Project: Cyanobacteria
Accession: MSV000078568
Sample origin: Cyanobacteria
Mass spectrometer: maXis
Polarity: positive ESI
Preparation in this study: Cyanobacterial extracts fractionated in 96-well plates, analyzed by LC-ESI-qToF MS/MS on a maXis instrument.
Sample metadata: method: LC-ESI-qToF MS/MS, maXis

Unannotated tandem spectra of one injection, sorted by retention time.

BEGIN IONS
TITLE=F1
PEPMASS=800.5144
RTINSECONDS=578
119.081 7
129.068 6
200.810 7
201.039 8
226.960 6
227.131 7
257.248 6
269.203 7
313.269 12
314.852 6
315.227 7
331.188 7
385.200 6
386.251 7
397.152 10
411.184 8
494.547 6
497.307 100
497.681 7
498.274 7
498.312 7
511.363 6
513.165 6
542.061 6
549.268 25
551.302 7
570.337 6
588.492 7
600.852 6
624.522 36
625.518 15
625.600 6
626.510 9
675.370 19
708.534 7
756.558 7
END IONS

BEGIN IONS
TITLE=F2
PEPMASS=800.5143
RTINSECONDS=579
109.049 12
165.126 12
169.126 12
174.063 12
200.948 12
226.954 27
269.173 19
280.163 12
313.075 13
313.271 31
323.055 11
362.930 12
365.229 14
368.255 12
380.283 12
457.308 13
475.183 12
481.176 13
497.313 52
498.316 16
549.262 17
551.271 17
557.352 11
559.454 11
603.460 50
604.471 11
606.922 12
624.514 100
625.528 16
626.526 22
643.462 14
675.367 14
737.478 11
765.144 13
797.468 15
797.581 12
END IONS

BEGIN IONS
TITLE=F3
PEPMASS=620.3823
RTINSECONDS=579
95.132 69
226.948 77
277.154 68
284.910 57
289.172 60
291.197 72
291.230 65
313.283 65
314.217 55
333.203 92
340.365 57
361.251 69
366.261 65
483.348 57
495.765 58
519.238 62
522.612 58
533.790 74
535.268 95
545.440 71
566.845 95
569.297 72
575.902 69
603.470 40
604.451 45
609.422 69
614.392 58
617.446 100
618.383 66
618.470 54
618.528 54
END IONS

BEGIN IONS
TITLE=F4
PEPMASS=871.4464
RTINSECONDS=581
226.949 9
313.277 10
315.189 11
353.274 15
374.233 11
498.934 7
507.364 7
518.397 9
577.239 14
583.263 10
595.242 8
599.228 8
611.461 69
612.464 23
613.468 10
615.248 12
627.460 29
628.464 11
645.473 12
715.373 14
755.381 11
795.432 15
796.424 12
805.502 13
835.460 14
836.459 7
837.482 100
838.479 57
839.480 14
853.469 49
854.475 20
855.463 9
868.659 7
869.439 13
869.483 15
869.666 9
END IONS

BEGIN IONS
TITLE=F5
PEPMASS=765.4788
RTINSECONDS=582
105.069 9
109.099 7
139.041 6
163.106 6
203.067 6
235.155 5
239.237 9
243.089 5
263.139 6
285.243 23
286.249 8
294.209 5
307.229 5
311.257 13
312.265 6
314.271 6
318.211 6
319.235 8
321.119 6
335.200 6
350.257 6
468.564 6
469.278 100
470.278 21
471.280 9
496.571 6
537.302 16
538.309 9
585.453 7
604.460 6
623.407 6
641.670 6
693.575 6
761.479 6
762.497 6
763.494 51
END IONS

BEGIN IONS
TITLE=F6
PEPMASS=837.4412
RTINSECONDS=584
163.152 7
166.055 7
185.100 6
248.997 6
276.213 6
313.272 9
314.277 9
333.241 8
334.245 6
341.043 6
341.209 6
353.261 8
355.223 8
373.232 13
374.239 10
481.305 6
522.587 8
537.292 8
554.507 7
566.885 14
588.467 10
590.249 6
603.767 7
611.462 100
612.462 37
613.468 10
653.479 9
694.864 6
758.583 9
765.509 14
766.514 30
767.513 7
833.500 10
833.540 11
835.510 8
835.549 13
END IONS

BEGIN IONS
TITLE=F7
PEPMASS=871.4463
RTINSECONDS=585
216.972 6
230.994 6
313.274 8
323.041 7
353.266 10
373.235 9
389.232 10
407.267 6
507.361 6
537.286 6
549.265 8
579.279 7
581.252 6
597.197 7
599.242 6
611.464 39
612.467 19
627.460 32
628.462 10
629.457 7
645.469 8
715.364 8
805.506 100
806.508 41
807.517 15
827.482 24
828.502 10
829.485 7
837.479 83
838.485 33
839.483 9
840.490 8
853.471 28
854.477 20
868.651 6
869.453 13
END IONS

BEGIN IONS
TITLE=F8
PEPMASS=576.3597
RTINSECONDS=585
202.820 40
233.127 48
277.170 44
277.253 53
280.240 41
286.234 44
289.162 44
303.103 40
333.221 31
338.110 47
351.673 53
382.144 39
391.128 43
395.739 57
420.143 39
435.737 36
479.226 38
499.765 41
523.259 38
527.451 42
540.381 55
543.392 36
559.430 38
573.347 37
573.393 80
573.841 37
573.912 49
574.084 39
574.285 76
574.401 100
END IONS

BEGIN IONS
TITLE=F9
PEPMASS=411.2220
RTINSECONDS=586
127.041 35
132.982 42
137.100 44
163.040 43
186.022 36
199.057 32
220.102 39
237.079 50
247.104 48
260.071 34
267.092 34
273.179 47
278.085 42
283.092 37
283.128 94
284.297 36
285.119 46
301.212 32
307.163 36
313.283 38
329.142 100
347.156 77
348.151 53
365.164 93
366.164 36
370.704 50
371.182 22
392.207 43
409.206 42
END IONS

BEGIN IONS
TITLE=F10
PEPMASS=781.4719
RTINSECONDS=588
171.112 6
185.048 8
211.204 13
239.164 6
282.283 11
285.242 6
291.191 7
313.275 10
314.280 17
414.228 6
425.175 7
442.190 6
469.275 26
470.276 11
473.327 8
491.343 7
519.334 7
523.399 10
524.394 8
602.532 31
603.465 19
603.538 12
604.464 6
613.381 6
621.465 10
653.386 100
654.391 38
686.466 8
693.419 7
694.425 7
762.480 7
763.490 9
765.514 11
778.558 8
779.494 48
779.580 9
END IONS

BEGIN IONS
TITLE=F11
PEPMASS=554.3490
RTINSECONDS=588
226.245 65
282.316 55
336.247 86
347.146 59
354.890 62
415.059 58
418.895 86
428.229 61
428.761 65
432.743 64
537.249 56
543.388 68
543.874 71
546.826 53
550.626 92
551.343 70
551.622 53
551.840 55
551.887 56
552.344 55
552.406 100
552.469 65
552.626 56
END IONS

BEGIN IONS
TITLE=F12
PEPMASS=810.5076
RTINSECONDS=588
135.114 9
137.133 8
159.115 13
185.038 10
199.147 8
221.229 8
226.952 8
239.234 8
241.193 8
243.085 14
259.205 12
301.090 7
313.271 19
314.276 11
315.107 10
333.244 11
353.131 10
374.988 8
465.245 8
497.309 33
498.315 17
499.316 10
499.356 7
519.285 10
537.314 8
550.303 8
553.288 10
571.454 9
589.478 22
590.489 10
624.835 9
695.422 11
806.509 73
807.523 100
808.525 50
808.608 9
END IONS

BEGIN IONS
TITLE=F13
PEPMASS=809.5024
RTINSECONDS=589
145.049 11
145.121 7
217.195 7
227.948 7
239.235 9
285.108 7
287.145 8
313.272 19
315.191 7
333.202 10
335.217 8
469.273 8
479.257 7
497.307 61
498.310 30
519.294 10
522.609 6
527.300 7
527.748 7
539.267 9
549.261 7
551.278 8
553.295 9
557.248 8
627.464 7
629.407 6
645.488 8
647.491 15
681.426 9
696.431 11
709.441 8
710.446 9
722.461 7
805.505 26
806.514 55
807.521 100
END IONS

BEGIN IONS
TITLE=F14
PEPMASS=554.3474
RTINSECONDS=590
144.080 72
235.201 51
243.175 60
276.872 50
279.109 71
280.914 51
302.220 60
353.131 61
371.225 61
381.289 65
406.934 49
416.869 56
420.885 54
422.013 50
459.008 68
500.339 63
521.194 51
521.876 50
524.867 49
544.386 49
551.323 61
551.638 38
551.896 100
552.348 44
552.394 78
552.476 63
552.610 39
END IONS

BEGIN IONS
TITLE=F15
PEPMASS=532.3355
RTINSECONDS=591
133.086 53
166.094 78
200.145 62
200.957 55
213.068 47
226.945 49
311.900 68
318.788 66
362.936 58
365.131 53
380.283 61
430.907 54
446.663 55
447.217 100
490.290 51
496.341 53
503.661 68
507.296 74
508.266 46
521.421 63
521.866 61
522.376 62
524.479 51
529.321 46
529.360 45
529.876 61
530.316 51
530.374 100
530.448 57
END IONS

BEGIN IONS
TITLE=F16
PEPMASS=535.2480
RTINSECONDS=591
150.136 15
152.007 12
173.065 12
236.059 12
282.276 10
284.138 10
285.330 13
333.781 11
383.694 10
383.947 16
387.187 12
412.254 10
433.314 11
434.245 11
435.260 25
435.379 11
447.217 18
447.270 11
448.271 14
469.811 14
492.262 10
500.290 19
503.268 12
504.296 13
506.239 13
508.267 13
512.791 11
515.349 13
520.649 10
532.358 100
532.418 19
532.550 13
532.859 45
532.913 15
533.269 10
533.356 25
END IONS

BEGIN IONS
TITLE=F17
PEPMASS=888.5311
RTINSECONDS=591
226.952 28
264.972 24
270.993 28
286.979 35
294.940 24
315.039 34
329.031 74
341.695 26
355.187 24
398.888 30
457.104 52
494.570 33
576.642 25
577.236 25
578.238 27
583.251 85
584.258 50
591.259 37
592.254 38
609.267 28
655.277 50
711.338 33
725.341 33
755.356 32
765.374 28
767.352 100
795.410 26
798.381 25
807.397 45
808.395 54
829.403 26
847.424 82
848.417 24
875.457 72
884.635 30
886.499 24
END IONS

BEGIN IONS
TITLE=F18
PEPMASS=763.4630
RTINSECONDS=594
108.091 14
131.087 13
131.116 14
133.099 12
159.063 12
172.110 13
173.151 12
179.150 14
185.044 12
212.220 13
219.076 12
229.194 13
277.210 23
286.252 12
317.208 37
318.210 24
319.214 12
320.168 14
343.234 15
347.213 12
371.447 12
374.241 15
413.210 12
469.275 100
470.275 44
480.556 12
497.326 13
509.543 12
522.592 12
535.287 39
537.286 16
601.429 14
602.473 20
604.471 12
759.780 12
761.474 16
END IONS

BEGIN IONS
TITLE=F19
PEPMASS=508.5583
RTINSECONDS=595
131.047 98
158.960 100
164.099 60
207.100 83
263.132 63
336.221 58
399.783 58
420.363 70
439.148 68
451.205 62
451.687 87
499.348 67
506.380 73
506.560 57
END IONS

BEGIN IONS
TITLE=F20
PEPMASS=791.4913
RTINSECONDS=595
111.037 39
133.101 35
187.148 39
217.166 39
219.103 39
229.142 36
235.170 42
267.092 43
270.165 45
278.225 35
279.165 39
288.168 36
309.207 37
313.269 45
337.990 37
338.275 41
413.265 41
449.300 49
453.274 45
466.525 37
495.294 100
523.600 38
534.283 46
535.277 54
566.314 40
612.477 43
613.500 37
629.471 64
634.517 42
650.462 36
721.493 37
727.551 40
727.599 37
787.495 58
789.505 83
789.576 47
END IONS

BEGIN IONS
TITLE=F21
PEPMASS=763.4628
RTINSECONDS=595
115.057 15
173.045 31
174.050 23
201.090 15
211.206 24
259.228 15
276.204 15
277.237 16
285.245 17
286.242 21
311.278 17
313.274 34
317.207 47
413.254 15
447.297 17
448.293 19
469.277 100
470.281 34
507.391 32
508.410 21
509.272 15
522.608 20
523.596 25
535.290 41
537.307 17
585.454 34
586.450 23
603.457 41
604.461 17
605.474 23
621.467 20
627.407 18
699.495 17
760.738 16
760.854 22
761.482 37
END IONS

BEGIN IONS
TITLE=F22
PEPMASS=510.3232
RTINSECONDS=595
115.023 6
157.044 6
175.123 7
210.118 6
226.949 5
235.140 7
256.180 6
303.151 5
304.893 6
306.895 8
310.107 5
314.238 7
321.191 7
346.246 6
371.724 7
373.226 8
380.885 6
445.268 6
478.234 5
478.965 7
492.559 5
499.347 10
499.766 7
499.860 5
505.280 5
506.905 7
507.290 6
507.329 5
507.378 5
507.801 6
507.878 5
508.376 10
508.580 100
END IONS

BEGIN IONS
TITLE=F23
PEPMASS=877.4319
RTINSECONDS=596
157.106 21
158.970 17
214.089 16
272.979 17
299.069 17
319.193 19
329.244 17
331.188 31
332.194 17
336.937 22
350.194 19
404.248 17
497.312 22
520.359 17
522.590 27
566.916 22
577.393 17
579.332 17
583.252 31
584.247 30
621.229 38
645.458 22
734.902 19
779.407 17
793.471 19
805.511 100
806.513 54
807.520 32
809.533 23
829.508 39
830.505 20
831.509 20
839.466 28
839.516 22
873.523 29
875.449 53
END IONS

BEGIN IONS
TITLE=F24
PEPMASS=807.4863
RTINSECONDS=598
226.951 6
239.239 7
249.205 6
275.160 5
286.262 6
313.278 8
331.192 6
373.103 8
421.257 6
430.917 6
437.192 6
457.198 7
469.276 24
470.289 6
493.238 7
495.295 5
495.564 8
497.309 30
498.318 6
541.376 8
549.263 10
550.313 6
551.281 8
563.311 7
579.320 7
583.336 5
645.488 6
679.436 7
680.461 6
709.440 6
721.453 22
722.457 13
761.475 11
762.474 7
789.500 6
805.506 100
END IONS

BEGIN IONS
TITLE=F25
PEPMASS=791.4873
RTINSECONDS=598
137.138 29
149.057 26
169.098 28
190.168 49
209.112 29
226.952 33
229.121 29
243.138 28
277.223 27
285.233 52
302.030 27
321.155 30
422.189 28
430.919 28
469.276 100
476.160 41
479.240 27
483.225 28
490.339 27
497.299 55
521.539 40
522.600 29
523.587 29
535.284 28
547.430 28
590.483 38
616.534 43
633.490 27
660.797 29
681.485 32
734.153 28
745.498 38
746.481 36
788.618 29
789.500 54
789.583 28
END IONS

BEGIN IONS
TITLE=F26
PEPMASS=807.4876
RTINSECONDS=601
185.042 24
201.032 30
301.090 72
313.277 28
314.274 41
315.103 35
333.204 25
373.106 33
373.183 19
385.183 31
430.918 18
461.358 16
469.270 19
497.308 100
498.313 41
499.253 18
541.301 22
556.315 27
569.328 63
570.343 20
583.336 18
588.305 22
597.363 27
639.407 22
640.415 35
641.410 24
672.402 17
680.443 21
722.442 18
737.526 17
761.476 48
762.481 31
763.487 30
789.518 61
790.519 22
805.507 97
END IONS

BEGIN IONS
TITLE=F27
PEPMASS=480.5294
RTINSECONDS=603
184.898 78
202.871 84
203.064 100
226.951 66
256.301 66
268.290 60
328.263 60
341.890 66
351.185 88
365.800 78
369.127 71
393.403 64
401.225 66
404.777 93
477.242 60
478.429 69
478.527 71
END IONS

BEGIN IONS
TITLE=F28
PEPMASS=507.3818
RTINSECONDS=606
94.074 72
121.096 88
134.060 81
170.012 73
181.027 69
184.889 100
256.270 66
265.095 88
270.148 92
270.314 67
284.219 86
324.122 84
365.998 83
371.164 75
404.692 56
433.202 91
439.158 61
477.346 61
489.202 56
501.306 61
505.337 52
505.785 73
END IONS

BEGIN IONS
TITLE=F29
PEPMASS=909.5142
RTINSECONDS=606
181.158 8
216.973 7
226.951 7
228.200 9
237.026 7
285.244 13
332.172 7
347.090 7
362.940 7
373.187 7
405.129 7
431.171 8
469.273 10
475.322 9
519.320 8
537.299 8
539.244 9
548.270 7
576.399 7
631.247 13
631.328 100
632.335 25
633.344 10
634.332 9
665.680 7
681.346 46
682.343 19
747.508 22
748.493 11
749.515 8
791.579 8
829.498 11
830.479 8
905.740 9
906.675 13
907.740 7
END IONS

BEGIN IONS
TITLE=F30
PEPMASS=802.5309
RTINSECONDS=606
185.043 21
301.090 45
313.272 30
315.106 57
333.241 13
371.164 38
373.109 33
377.264 13
401.141 12
423.191 12
429.171 15
497.309 99
498.314 14
507.405 12
539.311 13
569.329 100
570.326 12
571.485 12
583.347 30
589.479 18
611.371 35
625.388 46
639.404 38
640.418 11
679.437 86
680.442 31
681.422 15
697.448 14
709.454 14
712.432 26
719.471 31
720.484 13
721.449 79
761.473 26
789.506 37
790.514 11
END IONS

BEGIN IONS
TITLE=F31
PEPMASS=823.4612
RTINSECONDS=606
151.113 9
157.103 11
158.080 8
200.125 8
269.223 9
299.069 8
313.291 10
317.063 15
318.070 7
319.218 9
331.073 11
332.161 8
430.906 9
431.129 7
450.203 7
481.551 8
497.303 7
522.597 8
522.635 8
531.370 8
587.305 11
610.639 8
639.414 8
645.427 8
655.380 8
655.986 11
663.577 8
667.397 8
669.393 8
687.452 9
738.414 14
776.453 8
792.574 8
820.561 8
821.507 13
821.593 100
END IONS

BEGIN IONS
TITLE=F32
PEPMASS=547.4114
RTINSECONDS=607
93.063 21
97.072 27
103.073 18
109.101 19
110.106 22
118.093 19
121.100 28
129.061 18
137.138 19
138.099 18
143.085 19
146.105 22
201.166 28
217.159 30
239.237 20
257.251 18
266.063 28
284.148 21
291.198 57
292.203 21
293.208 56
294.210 20
295.169 20
307.138 21
313.273 59
314.224 18
314.272 74
367.286 18
449.853 26
481.259 19
515.779 19
529.419 47
530.426 31
531.443 24
543.397 21
545.453 100
END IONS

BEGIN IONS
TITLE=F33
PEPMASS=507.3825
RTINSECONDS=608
151.115 94
160.040 92
164.107 94
218.849 66
239.250 100
271.320 70
281.257 87
285.337 75
373.841 91
374.239 64
442.161 72
451.801 70
454.206 89
489.369 75
489.404 70
504.291 85
505.352 55
END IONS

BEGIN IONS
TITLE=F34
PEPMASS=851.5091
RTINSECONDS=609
109.101 34
214.966 56
215.179 43
243.135 34
257.246 51
263.171 43
301.072 35
309.207 74
315.197 35
331.161 37
349.241 37
354.268 48
370.355 40
377.232 100
383.078 34
384.173 71
385.190 58
389.229 43
391.238 45
414.243 40
453.342 47
457.261 34
490.299 48
491.315 39
497.313 80
498.317 42
531.398 35
551.737 36
607.805 35
627.477 60
773.418 37
779.456 35
837.470 39
848.492 35
849.464 77
849.529 63
END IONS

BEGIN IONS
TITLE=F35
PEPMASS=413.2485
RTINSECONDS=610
119.019 37
124.951 32
133.097 37
133.966 34
149.960 35
158.960 42
170.990 43
173.002 36
184.984 41
200.974 34
205.020 32
220.088 43
241.201 46
248.022 34
248.088 34
257.092 33
257.199 35
259.219 33
261.126 43
266.089 32
271.128 35
273.114 36
274.108 32
277.234 35
301.142 89
303.155 33
313.268 54
314.278 36
341.207 33
350.168 32
365.230 32
383.737 32
391.220 36
396.813 36
410.472 100
411.474 80
END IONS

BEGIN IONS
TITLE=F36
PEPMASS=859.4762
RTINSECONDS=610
88.985 5
104.980 4
191.012 5
241.138 5
299.075 12
301.220 4
302.141 4
317.209 4
339.191 5
355.266 5
371.214 4
447.287 4
467.532 6
495.295 9
497.304 7
499.313 6
529.469 5
535.300 9
536.320 4
537.314 5
569.312 4
589.484 5
612.661 5
662.564 4
791.530 100
792.532 53
792.636 4
793.533 13
794.528 5
813.509 19
814.517 5
821.686 4
855.649 7
856.637 15
856.774 4
857.643 22
END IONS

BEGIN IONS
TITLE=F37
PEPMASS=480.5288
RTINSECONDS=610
109.062 88
124.116 96
189.163 74
254.276 78
266.157 82
296.731 100
335.263 72
462.764 84
463.770 96
464.522 70
475.323 88
478.030 72
478.394 64
END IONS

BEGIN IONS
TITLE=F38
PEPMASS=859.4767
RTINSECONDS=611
259.081 4
299.072 7
339.191 6
494.570 5
495.301 3
497.306 10
535.285 5
536.293 3
537.296 5
613.652 4
791.525 100
792.530 52
793.532 21
794.532 4
813.503 11
814.512 4
815.524 4
856.635 14
857.634 3
END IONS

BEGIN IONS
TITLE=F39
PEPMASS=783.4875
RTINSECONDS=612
125.100 17
135.120 17
155.114 20
181.049 18
211.210 15
227.057 14
259.205 41
284.749 16
285.243 15
301.091 48
302.092 17
303.108 15
308.333 13
313.276 59
315.107 19
349.237 16
351.254 20
373.108 35
385.186 34
420.135 14
443.186 17
451.371 15
457.205 21
469.275 49
470.283 20
485.232 28
531.898 16
541.297 41
555.307 29
569.331 25
583.345 24
589.484 100
590.487 54
641.387 17
687.933 17
765.520 31
END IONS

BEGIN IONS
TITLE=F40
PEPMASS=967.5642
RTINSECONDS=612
203.110 4
209.954 5
218.794 4
241.082 4
243.924 6
245.150 5
253.246 4
258.978 5
266.153 4
312.227 4
347.021 4
411.233 5
494.564 100
495.303 41
495.570 30
496.302 7
496.354 5
496.571 30
497.573 6
523.586 5
544.493 4
631.299 4
685.367 4
689.275 5
791.519 6
792.523 6
796.501 6
797.501 4
822.621 4
836.970 4
851.547 4
895.689 4
909.550 4
919.500 6
926.425 4
964.613 7
END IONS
